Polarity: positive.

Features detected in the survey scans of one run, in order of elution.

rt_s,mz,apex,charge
932,491.471,1.1e1,-
933,620.618,4.7e1,-
933,634.634,4.7e1,-
933,563.534,2.6e1,-
933,551.545,2.4e1,-
933,114.020,2.0e1,-
933,556.581,1.9e1,-
933,569.589,1.9e1,-
933,675.658,1.8e1,-
933,273.175,1.1e1,-
933,716.216,8.1e0,-
933,578.578,4.9e1,-
933,608.612,4.7e1,-
933,313.283,3.5e1,-
933,508.502,2.6e1,-
933,674.680,2.6e1,-
933,593.584,2.3e1,-
933,577.564,2.3e1,-
933,679.686,1.5e1,-
934,540.560,4.3e1,-
934,560.526,3.1e1,-
934,614.568,2.6e1,-
934,157.089,1.0e1,-
934,580.589,5.3e1,-
934,541.211,1.6e1,-
934,480.447,1.4e1,-
934,659.637,1.2e1,-
935,576.555,4.3e1,-
935,526.544,3.8e1,-
935,593.599,2.4e1,-
935,113.522,9.1e0,-
935,622.642,4.5e1,-
935,618.600,3.6e1,-
935,595.613,2.2e1,-
935,715.198,1.9e1,-
935,541.556,1.7e1,-
935,167.990,1.2e1,-
935,391.291,1.2e1,-
935,468.463,1.1e1,-
936,566.568,5.1e1,-
936,339.351,4.9e1,-
936,567.578,3.0e1,-
936,494.476,2.6e1,-
936,623.624,2.3e1,-
936,511.525,1.5e1,-
936,557.584,1.3e1,-
936,112.969,9.1e0,-
936,562.544,5.2e1,-
936,550.547,4.6e1,-
936,636.650,4.1e1,-
936,652.679,2.5e1,-
936,676.689,2.3e1,-
936,506.471,2.2e1,-
936,470.477,2.1e1,-
936,518.483,1.4e1,-
936,492.472,1.3e1,-
936,113.968,9.1e0,-
936,147.955,9.1e0,-
937,620.624,4.6e1,-
937,646.628,3.4e1,-
937,507.286,3.2e1,-
937,498.509,3.1e1,-
937,621.640,2.7e1,-
937,649.651,2.0e1,-
937,637.642,1.7e1,-
937,684.654,1.7e1,-
937,302.910,1.4e1,-
937,183.970,1.1e1,-
937,109.522,1.0e1,-
937,517.466,9.1e0,-
937,546.514,2.9e1,-
937,601.560,2.1e1,-
937,664.676,2.0e1,-
937,716.708,1.2e1,-
937,468.443,1.2e1,-
938,580.592,5.0e1,-
938,509.497,2.2e1,-
938,549.531,2.1e1,-
938,710.671,1.6e1,-
938,555.568,1.5e1,-
938,643.596,1.4e1,-
938,140.999,5.6e1,-
938,223.999,4.2e1,-
938,632.617,3.8e1,-
938,579.566,2.9e1,-
938,654.640,1.4e1,-
939,538.546,5.5e1,-
939,540.549,3.9e1,-
939,339.359,3.8e1,-
939,618.606,3.7e1,-
939,605.592,2.9e1,-
939,534.506,2.9e1,-
939,607.599,2.5e1,-
939,589.563,2.4e1,-
939,182.199,1.7e1,-
939,698.647,1.7e1,-
939,471.368,1.5e1,-
939,313.916,1.3e1,-
939,689.692,1.1e1,-
940,284.921,3.1e1,-
940,635.639,3.0e1,-
940,114.024,1.2e1,-
940,620.616,4.1e1,-
940,593.601,3.2e1,-
940,565.552,3.1e1,-
940,146.984,3.0e1,-
940,621.609,2.3e1,-
940,597.614,2.0e1,-
940,712.660,1.6e1,-
940,486.502,1.3e1,-
940,627.671,9.1e0,-
940,719.723,8.1e0,-
941,560.532,3.3e1,-
941,407.354,2.5e1,-
941,586.546,1.9e1,-
941,514.550,1.4e1,-
941,703.691,1.3e1,-
941,241.893,1.1e1,-
941,454.449,1.0e1,-
941,124.971,8.1e0,-
941,592.585,5.2e1,-
941,576.551,4.7e1,-
941,186.986,3.7e1,-
941,553.557,3.6e1,-
941,407.346,3.6e1,-
941,662.675,3.1e1,-
941,506.482,1.7e1,-
941,429.416,1.5e1,-
941,640.587,1.4e1,-
942,536.526,5.3e1,-
942,522.512,4.2e1,-
942,510.499,4.1e1,-
942,581.590,3.4e1,-
942,575.536,3.0e1,-
942,551.544,2.7e1,-
942,556.582,2.5e1,-
942,927.235,2.1e1,-
942,532.503,1.8e1,-
942,105.957,1.0e1,-
942,620.625,4.4e1,-
942,548.520,4.2e1,-
942,650.669,4.1e1,-
942,610.639,4.0e1,-
942,602.567,3.9e1,-
942,145.962,2.9e1,-
942,138.979,2.7e1,-
942,535.521,2.4e1,-
942,587.543,2.0e1,-
942,101.971,8.5e0,-
943,144.990,5.6e1,-
943,664.678,3.2e1,-
943,645.624,2.1e1,-
943,699.663,1.6e1,-
943,641.584,8.1e0,-
943,608.623,5.3e1,-
943,526.546,3.5e1,-
943,624.656,3.4e1,-
943,558.512,1.9e1,-
943,698.666,1.6e1,-
944,841.541,5.6e1,1
944,552.555,4.9e1,-
944,758.496,3.9e1,-
944,223.995,3.9e1,-
944,648.662,3.8e1,-
944,638.664,3.3e1,-
944,690.702,2.3e1,-
944,678.690,2.2e1,-
944,140.967,1.6e1,-
944,554.566,5.5e1,-
944,550.547,5.5e1,-
944,616.599,3.8e1,-
944,636.643,3.5e1,-
944,786.524,2.6e1,-
944,555.579,2.2e1,-
944,413.287,1.3e1,-
944,102.097,1.2e1,-
944,684.651,1.1e1,-
944,149.025,9.3e0,-
945,672.642,2.1e1,-
945,101.011,1.9e1,-
945,114.019,1.5e1,-
945,574.542,4.2e1,-
945,688.693,2.3e1,-
945,643.611,1.4e1,-
945,716.224,1.1e1,-
945,493.459,9.2e0,-
946,567.582,3.9e1,-
946,245.890,3.0e1,-
946,628.583,2.8e1,-
946,603.571,2.7e1,-
946,498.506,2.5e1,-
946,642.631,2.3e1,-
946,543.484,9.1e0,-
946,507.473,8.1e0,-
946,540.552,5.0e1,-
946,512.525,3.6e1,-
946,579.577,3.2e1,-
946,690.689,2.6e1,-
946,549.523,2.6e1,-
946,615.579,2.4e1,-
